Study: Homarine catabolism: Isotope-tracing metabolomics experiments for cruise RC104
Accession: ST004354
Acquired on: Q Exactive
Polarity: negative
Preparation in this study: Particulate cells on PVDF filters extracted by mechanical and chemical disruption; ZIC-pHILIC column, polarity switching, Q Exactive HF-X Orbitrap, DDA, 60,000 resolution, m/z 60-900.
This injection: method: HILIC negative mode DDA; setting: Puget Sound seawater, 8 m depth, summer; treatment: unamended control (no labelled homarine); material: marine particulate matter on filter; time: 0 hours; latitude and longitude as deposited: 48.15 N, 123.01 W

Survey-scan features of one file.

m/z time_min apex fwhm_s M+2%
118.0398 3.84 5.4e4 12 -
200.0933 3.84 1.8e4 21 -
164.0818 3.84 1.5e4 23 -
231.1345 3.84 1.5e4 38 -
92.0322 3.84 1.2e4 21 -
135.0300 3.84 1.2e4 12 -
117.0908 3.86 1.6e4 49 -
202.0726 3.86 1.5e4 16 -
118.9256 3.88 1.3e4 12 -
61.1150 3.90 7.5e4 23 -
159.0666 3.90 5.2e4 13 -
172.0619 3.90 2.5e4 11 -
161.0822 3.90 1.7e4 8 -
148.9232 3.90 1.7e4 16 -
312.0108 3.90 1.3e4 49 -
337.3302 3.90 1.2e4 12 -
294.1790 3.93 1.4e4 32 -
122.0347 3.95 5.0e4 13 -
114.0184 3.95 3.0e4 4 -
189.0773 3.95 2.1e4 15 -
93.0445 3.95 2.0e4 24 -
116.0241 3.95 1.8e4 20 -
198.9537 3.95 1.5e4 15 -
137.0345 3.97 5.6e4 30 -
95.9842 3.97 1.4e4 26 -
61.0047 3.97 1.2e4 9 -
152.0455 3.99 1.7e4 20 -
111.0187 4.02 3.4e4 38 -
61.0165 4.02 3.0e4 9 -
216.0757 4.04 1.4e4 8 -
61.0027 4.06 1.5e4 35 -
150.9212 4.06 1.5e4 16 -
211.2781 4.08 5.9e4 12 -
61.0167 4.11 3.5e4 7 -
131.0702 4.11 1.3e4 33 -
212.2364 4.11 1.2e4 16 -
212.8741 4.15 5.8e4 12 -
211.2794 4.15 4.4e4 13 -
337.3300 4.17 1.5e4 11 -
147.0189 4.17 1.2e4 17 -
212.0176 4.19 3.6e4 21 -
103.9976 4.19 2.5e4 50 -
94.0285 4.19 1.4e4 36 -
130.0398 4.21 9.1e4 5 -
65.0132 4.21 8.3e4 5 -
133.0507 4.21 7.8e4 6 -
61.0003 4.21 7.0e4 9 -
110.0347 4.21 7.0e4 5 -
131.0351 4.21 6.6e4 13 -
147.0665 4.21 5.7e4 5 -
159.0666 4.21 5.1e4 5 -
163.0615 4.21 5.0e4 5 -
93.0081 4.21 4.0e4 5 -
177.0773 4.21 3.7e4 8 -
144.0555 4.21 3.6e4 7 -
146.0713 4.21 3.2e4 13 -
108.0190 4.21 3.0e4 8 -
76.9867 4.21 2.3e4 7 -
132.0191 4.21 1.7e4 31 -
161.0454 4.21 1.7e4 17 -
161.0822 4.21 1.5e4 25 -
265.1571 4.21 1.5e4 37 -
84.0271 4.21 1.4e4 10 -
135.0300 4.21 1.4e4 24 -
355.1871 4.23 1.7e4 86 -
113.0343 4.23 1.4e4 16 -
122.0235 4.25 4.1e4 33 -
187.1079 4.25 2.4e4 53 -
110.9744 4.27 8.0e4 22 -
61.0165 4.27 3.3e4 11 -
99.9244 4.27 3.1e4 5 -
101.0343 4.27 1.5e4 77 -
149.0597 4.30 1.6e4 28 -
167.9307 4.32 5.1e4 150 -
160.9715 4.34 1.8e4 18 -
141.0002 4.36 8.3e4 127 -
61.1150 4.36 7.5e4 7 -
212.2366 4.36 1.9e4 8 -
61.0068 4.36 1.2e4 12 -
103.0387 4.39 1.6e4 32 -
312.0110 4.39 1.2e4 20 -
115.0388 4.41 3.2e4 21 -
132.8666 4.43 2.2e4 109 -
212.0256 4.43 1.6e4 32 -
215.0819 4.45 1.5e4 13 -
158.9553 4.45 1.5e4 74 -
212.1320 4.47 3.7e4 11 -
178.0262 4.47 2.8e4 28 -
61.0360 4.52 3.7e4 10 -
212.3616 4.52 1.2e4 29 -
61.0203 4.52 1.2e4 12 -
133.0507 4.54 5.5e4 6 -
163.0615 4.54 4.7e4 7 -
155.0009 4.54 4.3e4 24 -
162.0661 4.54 3.1e4 9 -
202.0727 4.54 1.7e4 13 -
119.0600 4.54 1.3e4 9 -
156.0556 4.54 1.2e4 18 -
130.0398 4.57 6.9e4 13 -
108.0554 4.57 3.2e4 18 -
76.9867 4.57 2.2e4 12 -
135.0665 4.57 2.2e4 8 -
108.0384 4.57 1.6e4 19 -
90.9322 4.57 1.3e4 40 -
165.0772 4.57 1.2e4 17 -
145.9695 4.57 1.2e4 13 -
212.8743 4.59 5.4e4 12 -
212.1228 4.59 1.8e4 100 -
265.1572 4.59 1.6e4 28 -
87.0074 4.61 8.2e4 24 -
138.9093 4.61 1.3e4 9 -
235.9531 4.61 1.3e4 22 -
172.9569 4.63 4.3e4 83 -
357.0613 4.63 2.3e4 37 -
98.0347 4.63 1.2e4 37 -
134.8639 4.63 1.2e4 70 -
115.0056 4.66 1.5e4 122 -
212.0166 4.68 3.8e4 14 -
69.0081 4.68 1.9e4 19 -
154.9463 4.68 1.7e4 86 -
118.0398 4.70 6.4e4 5 -
211.2790 4.70 5.0e4 29 -
138.0661 4.70 3.8e4 26 -
146.0349 4.70 1.8e4 74 -
187.0615 4.70 1.5e4 26 -
150.0298 4.70 1.3e4 19 -
84.0271 4.70 1.2e4 24 -
61.0038 4.72 1.5e4 43 -
61.0026 4.72 1.3e4 26 -
107.9328 4.77 1.9e4 20 -
96.9835 4.79 2.1e4 79 -
113.0344 4.79 1.4e4 26 -
115.0388 4.81 6.2e4 32 -
156.0557 4.81 1.4e4 8 -
215.0820 4.83 2.3e4 35 -
152.0376 4.83 2.3e4 32 -
61.0263 4.83 1.5e4 25 -
212.0253 4.83 1.5e4 32 -
116.0242 4.85 1.6e4 33 -
138.0297 4.87 1.8e4 31 -
132.0191 4.87 1.7e4 12 -
235.9530 4.87 1.5e4 17 -
94.0034 4.87 1.4e4 13 -
104.0241 4.87 1.2e4 25 -
96.9761 4.90 7.3e4 262 -
329.0848 4.90 1.7e4 24 -
148.0505 4.92 6.4e4 12 -
122.0347 4.92 4.7e4 15 -
87.0074 4.92 4.1e4 13 -
66.0084 4.92 2.1e4 11 -
202.0726 4.92 1.7e4 8 -
119.0238 4.92 1.6e4 25 -
133.0589 4.92 1.6e4 12 -
140.0455 4.92 1.2e4 11 -
119.0602 4.92 1.2e4 23 -
131.0351 4.94 5.3e4 13 -
177.0773 4.94 2.0e4 9 -
172.0619 4.94 1.7e4 8 -
198.0780 4.94 1.3e4 9 -
139.0025 4.94 1.2e4 17 -
125.8991 4.99 1.8e4 68 -
310.8771 4.99 1.5e4 14 -
61.0360 5.00 5.1e4 11 -
61.0165 5.00 4.3e4 15 -
135.0493 5.00 3.0e4 15 -
211.7862 5.00 1.7e4 44 -
131.0702 5.00 1.6e4 45 -
217.1186 5.05 2.9e4 19 -
156.9421 5.05 1.6e4 20 -
211.0618 5.05 1.6e4 27 -
169.9278 5.05 1.5e4 25 -
103.9189 5.05 1.3e4 37 -
297.1526 5.05 1.2e4 69 -
97.0394 5.07 4.7e4 10 -
125.0344 5.07 3.3e4 10 -
135.0430 5.07 1.5e4 22 -
95.9842 5.07 1.4e4 19 -
65.0132 5.10 9.5e4 8 -
121.0507 5.10 7.9e4 8 -
107.0431 5.10 7.2e4 8 -
134.0348 5.10 6.8e4 21 -
133.0508 5.10 6.7e4 13 -
124.0504 5.10 6.6e4 8 -
131.0351 5.10 5.9e4 12 -
110.0347 5.10 5.9e4 9 -
163.0616 5.10 5.4e4 8 -
138.0661 5.10 5.1e4 8 -
76.9867 5.10 4.0e4 10 -
66.0085 5.10 3.4e4 7 -
134.0712 5.10 2.9e4 28 -
69.0081 5.10 2.0e4 17 -
107.0367 5.10 1.7e4 19 -
127.0501 5.10 1.7e4 33 -
150.0298 5.10 1.6e4 12 -
135.0300 5.10 1.6e4 6 -
67.0288 5.10 1.6e4 6 -
135.0552 5.10 1.5e4 70 -
246.9294 5.10 1.3e4 41 -
160.0619 5.10 1.3e4 10 -
115.0500 5.10 1.2e4 25 -
